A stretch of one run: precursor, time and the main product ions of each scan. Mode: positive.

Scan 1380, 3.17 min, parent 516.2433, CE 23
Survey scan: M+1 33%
65.997:1 95.969:1 122.976:1 222.097:1 490.244:1 497.021:1 516.243:100

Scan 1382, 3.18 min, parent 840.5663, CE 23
89.060:58 133.086:56 164.051:33 166.890:33 173.126:30 181.912:36 228.964:47 410.674:32 564.227:27 566.938:30 823.537:46 840.564:100

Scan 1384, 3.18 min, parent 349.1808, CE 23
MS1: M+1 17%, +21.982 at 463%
54.360:89 55.633:83 62.712:75 92.147:100 155.930:84

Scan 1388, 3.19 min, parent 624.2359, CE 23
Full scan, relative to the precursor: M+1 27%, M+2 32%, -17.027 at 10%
141.982:46 148.917:49 202.089:100 228.970:91 348.990:53 516.068:49 616.842:56

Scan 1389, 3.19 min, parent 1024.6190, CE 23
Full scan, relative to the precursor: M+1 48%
133.086:100 191.902:36 225.127:59 228.965:93 311.776:37 326.198:40 331.240:38 605.088:38 671.366:39 858.609:43 882.082:38 1005.708:35

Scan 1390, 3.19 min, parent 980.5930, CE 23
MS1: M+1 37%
105.070:92 118.157:27 133.086:100 149.024:31 157.960:30 177.113:34 202.089:50 225.127:52 245.875:26 246.050:34 251.143:30 364.821:27 385.715:28 449.316:28 469.198:31

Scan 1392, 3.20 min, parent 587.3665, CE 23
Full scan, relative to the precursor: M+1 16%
181.355:77 218.622:87 228.971:100 244.987:96 487.731:88

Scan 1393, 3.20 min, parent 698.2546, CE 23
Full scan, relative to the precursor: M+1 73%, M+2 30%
82.869:54 98.027:66 105.070:79 162.884:57 182.235:72 194.920:63 196.010:57 221.085:84 287.175:59 295.104:100 299.672:64 369.120:78 481.973:63 514.347:61 524.856:77

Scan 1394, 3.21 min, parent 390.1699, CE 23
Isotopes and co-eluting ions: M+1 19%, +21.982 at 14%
164.810:55 193.180:50 228.965:100 334.672:62 346.160:57 363.121:53

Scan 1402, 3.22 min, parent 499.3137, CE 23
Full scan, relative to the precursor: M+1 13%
54.891:64 92.939:56 202.089:100 294.196:57 312.159:64 390.857:70 407.300:63 408.138:58 408.291:55

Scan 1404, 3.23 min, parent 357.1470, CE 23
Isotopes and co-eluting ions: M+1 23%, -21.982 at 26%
63.940:2 82.910:2 138.109:2 228.966:3 287.007:3 309.887:2 332.352:2 357.147:100

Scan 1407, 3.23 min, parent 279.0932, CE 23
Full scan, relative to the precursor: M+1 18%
68.913:4 106.873:4 114.974:5 170.024:4 279.093:100

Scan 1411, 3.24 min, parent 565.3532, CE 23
125.927:38 151.841:35 228.967:100 340.802:40 384.902:38 421.012:34

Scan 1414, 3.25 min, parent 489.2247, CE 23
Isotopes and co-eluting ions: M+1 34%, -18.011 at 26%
63.466:6 100.770:5 101.579:5 105.887:6 116.758:6 139.512:6 239.437:5 489.224:100

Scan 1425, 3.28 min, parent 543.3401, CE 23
128.086:19 147.047:15 180.785:19 184.064:13 184.073:100 197.021:21 202.078:75 224.110:17 228.960:17 523.567:16

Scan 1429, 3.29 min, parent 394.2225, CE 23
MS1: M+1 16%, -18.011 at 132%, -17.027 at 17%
102.939:15 134.938:15 202.078:100 228.969:33

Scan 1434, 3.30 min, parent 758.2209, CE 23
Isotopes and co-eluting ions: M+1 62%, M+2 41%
80.948:5 149.045:8 167.056:7 202.078:22 221.085:13 225.043:7 239.096:12 256.272:5 281.051:36 295.105:5 299.062:100 341.018:12 355.070:41 359.029:46 415.037:36 429.089:61 503.107:52

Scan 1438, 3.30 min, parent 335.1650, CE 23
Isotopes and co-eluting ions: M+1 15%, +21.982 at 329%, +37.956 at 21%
51.417:21 66.303:20 76.406:20 77.682:19 183.690:17 202.078:100

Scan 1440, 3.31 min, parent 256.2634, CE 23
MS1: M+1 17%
202.078:1 256.263:100

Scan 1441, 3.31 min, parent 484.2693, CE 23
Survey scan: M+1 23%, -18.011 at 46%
129.991:21 202.078:100 228.968:26 273.190:20 484.275:60

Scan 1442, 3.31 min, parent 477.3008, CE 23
212.940:82 219.059:90 223.059:85 231.220:77 237.257:100 276.840:81 307.349:84 357.148:99 358.145:78

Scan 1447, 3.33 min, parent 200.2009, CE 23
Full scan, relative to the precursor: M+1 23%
88.076:1 200.201:100

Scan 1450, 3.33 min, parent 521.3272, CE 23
164.815:78 250.056:68 295.031:69 303.852:79 328.738:70 452.414:82 454.403:100 479.214:96 501.740:93

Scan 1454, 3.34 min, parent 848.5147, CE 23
89.060:96 105.070:60 117.091:90 132.168:28 133.086:100 175.133:52 177.112:53 225.128:76 230.998:31 231.016:25 233.175:31 304.671:28 326.078:30 373.217:82 597.790:28 653.505:30 727.435:29 729.084:30

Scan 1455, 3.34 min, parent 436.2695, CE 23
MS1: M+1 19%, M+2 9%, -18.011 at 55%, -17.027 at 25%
74.099:79 88.978:85 93.050:78 97.898:77 105.892:84 288.204:80 431.836:100

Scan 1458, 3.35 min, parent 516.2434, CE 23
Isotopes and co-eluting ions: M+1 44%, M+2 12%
67.998:2 183.824:2 197.069:2 346.040:2 422.923:2 503.709:2 516.243:100

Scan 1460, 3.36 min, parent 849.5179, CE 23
89.060:97 96.950:56 100.853:58 105.070:53 111.975:56 117.091:74 133.086:100 177.113:57 252.231:61 697.309:56 722.421:67 791.069:61

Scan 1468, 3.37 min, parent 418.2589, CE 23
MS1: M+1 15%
70.062:100 135.164:89 170.929:94 318.826:92 342.209:90 374.993:100

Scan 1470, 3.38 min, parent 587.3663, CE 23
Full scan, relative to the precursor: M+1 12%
133.086:12 164.964:13 167.186:13 188.146:13 202.078:100 214.104:14 228.967:21 406.731:12

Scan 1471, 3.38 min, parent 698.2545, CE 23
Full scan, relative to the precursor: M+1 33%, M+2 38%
80.948:21 119.929:17 159.813:18 176.100:14 185.018:16 202.078:100 221.084:17 228.960:17 295.101:20 317.224:16 464.733:16 508.720:19 628.015:17

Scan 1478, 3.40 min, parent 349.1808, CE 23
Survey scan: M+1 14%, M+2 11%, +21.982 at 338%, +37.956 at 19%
54.040:15 78.009:15 114.896:16 202.078:100 228.964:18

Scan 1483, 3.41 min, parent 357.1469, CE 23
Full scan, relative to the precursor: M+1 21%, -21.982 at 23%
73.047:4 287.008:4 341.206:3 357.147:100

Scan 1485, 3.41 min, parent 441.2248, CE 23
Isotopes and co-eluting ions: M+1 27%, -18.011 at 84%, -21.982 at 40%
56.941:4 61.025:3 102.069:4 289.039:4 306.980:4 368.730:3 441.224:100

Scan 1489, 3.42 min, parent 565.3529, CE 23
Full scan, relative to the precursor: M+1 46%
139.097:67 189.201:46 228.970:100 340.246:43 345.658:44 372.771:49 485.297:54

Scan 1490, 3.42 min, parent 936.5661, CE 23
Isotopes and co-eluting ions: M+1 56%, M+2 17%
133.086:100 177.112:49 225.128:55 228.963:43 373.216:60 473.139:32 688.635:34 936.553:35

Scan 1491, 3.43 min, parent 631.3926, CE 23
165.134:51 167.939:50 228.046:48 228.968:100 368.727:51 385.343:48 528.377:54

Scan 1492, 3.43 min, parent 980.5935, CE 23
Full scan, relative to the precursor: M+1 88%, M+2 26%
225.127:28 373.215:26 402.121:23 565.646:23 603.855:22 980.593:100

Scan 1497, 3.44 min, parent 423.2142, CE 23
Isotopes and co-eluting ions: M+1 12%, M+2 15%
253.867:7 264.090:6 343.188:7 423.215:100

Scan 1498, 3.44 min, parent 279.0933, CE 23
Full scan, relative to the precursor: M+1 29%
71.941:5 279.093:100

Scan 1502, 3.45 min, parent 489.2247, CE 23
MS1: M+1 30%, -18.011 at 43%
58.987:7 80.948:7 96.912:6 126.961:7 173.204:6 202.089:9 263.969:6 278.007:6 360.211:8 417.044:7 418.996:10 483.587:6 489.225:100

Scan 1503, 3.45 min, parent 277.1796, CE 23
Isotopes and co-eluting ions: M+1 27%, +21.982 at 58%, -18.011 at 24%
184.073:7 228.969:8 235.168:9 277.180:100

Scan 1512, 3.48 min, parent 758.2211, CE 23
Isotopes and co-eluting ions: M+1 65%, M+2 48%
80.948:10 92.998:5 149.045:12 167.055:9 202.089:10 221.085:14 225.043:11 239.095:21 258.170:5 281.051:31 295.103:8 299.062:100 326.828:5 341.016:12 355.070:51 359.028:41 371.981:6 388.112:5 415.036:37 429.089:61 503.107:57 528.419:5

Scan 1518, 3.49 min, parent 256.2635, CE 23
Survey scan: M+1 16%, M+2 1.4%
256.263:100

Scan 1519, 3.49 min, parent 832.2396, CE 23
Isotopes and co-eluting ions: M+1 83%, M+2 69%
91.890:7 151.858:7 221.085:13 281.051:19 299.062:30 338.748:7 355.070:100 415.038:16 429.089:18 503.109:9 549.539:7 563.326:9

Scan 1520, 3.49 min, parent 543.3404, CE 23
66.941:15 168.204:14 184.073:100 185.076:19 264.289:15 305.314:14 309.140:17 311.692:14 375.278:15 398.253:14 457.394:16

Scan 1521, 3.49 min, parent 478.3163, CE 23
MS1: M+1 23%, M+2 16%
56.095:72 71.621:94 81.820:68 95.920:74 104.505:100 134.716:69 137.285:74 144.517:76 196.480:67 206.998:73 228.966:94 266.465:79

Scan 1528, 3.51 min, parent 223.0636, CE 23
109.966:11 223.064:100

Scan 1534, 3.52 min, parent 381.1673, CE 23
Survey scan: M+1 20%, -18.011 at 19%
50.252:6 53.098:6 53.688:7 77.683:7 101.247:6 101.870:7 146.196:7 302.876:6 381.168:100

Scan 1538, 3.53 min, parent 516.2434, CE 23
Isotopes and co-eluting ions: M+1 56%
91.913:3 108.959:3 153.040:3 452.738:3 493.110:3 516.243:100

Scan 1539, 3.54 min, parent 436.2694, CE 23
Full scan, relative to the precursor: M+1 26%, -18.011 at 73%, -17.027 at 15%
149.160:51 155.929:52 202.089:100 206.827:49 228.973:53 363.709:57 409.397:49 413.406:56

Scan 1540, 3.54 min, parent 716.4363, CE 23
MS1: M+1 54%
89.060:73 133.086:100 148.183:34 153.833:39 347.243:34 434.858:41 440.362:37 595.349:36

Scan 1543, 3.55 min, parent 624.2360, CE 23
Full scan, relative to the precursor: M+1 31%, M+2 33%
66.998:85 148.812:85 250.104:86 370.091:100 617.519:96

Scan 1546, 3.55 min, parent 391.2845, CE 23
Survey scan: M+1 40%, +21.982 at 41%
51.050:100 186.960:95 331.710:92

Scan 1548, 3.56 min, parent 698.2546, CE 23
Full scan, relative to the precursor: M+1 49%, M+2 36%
97.055:53 132.848:55 133.965:71 142.076:72 172.138:63 228.963:100 278.806:73 291.725:63 295.106:82 418.215:62 423.068:61 468.904:63 604.137:65 642.843:65

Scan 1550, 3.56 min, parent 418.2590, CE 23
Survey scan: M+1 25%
125.146:85 134.897:74 137.140:71 139.008:98 188.133:77 202.940:100

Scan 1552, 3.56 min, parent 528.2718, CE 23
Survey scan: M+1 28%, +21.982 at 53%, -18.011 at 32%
65.938:100 84.899:87 111.049:81 210.212:98 511.384:95

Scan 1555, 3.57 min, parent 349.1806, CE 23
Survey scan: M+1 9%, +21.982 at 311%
73.081:80 76.924:100 87.068:85 113.947:95 208.145:86

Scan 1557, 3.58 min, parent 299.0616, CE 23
64.959:36 76.057:34 199.073:92 225.128:100 234.082:34 245.743:35 299.062:46

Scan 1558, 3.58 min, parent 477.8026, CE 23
61.969:48 186.784:56 202.089:100 249.775:47 273.195:51 460.239:50 473.042:53

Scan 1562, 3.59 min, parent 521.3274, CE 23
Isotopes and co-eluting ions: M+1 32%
140.981:77 145.639:100 159.283:86 183.398:79 203.492:80 222.972:87 417.932:90

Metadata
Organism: Homo sapiens
MS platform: Thermo Orbitrap Exploris 240
Study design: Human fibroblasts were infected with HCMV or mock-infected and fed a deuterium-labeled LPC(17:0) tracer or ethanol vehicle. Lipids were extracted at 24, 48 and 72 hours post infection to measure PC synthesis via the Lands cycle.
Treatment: mock infection
Time: 24 hours post infection
Material: cultured fibroblast cells
Strain: HFF-hTERT fibroblasts
Study: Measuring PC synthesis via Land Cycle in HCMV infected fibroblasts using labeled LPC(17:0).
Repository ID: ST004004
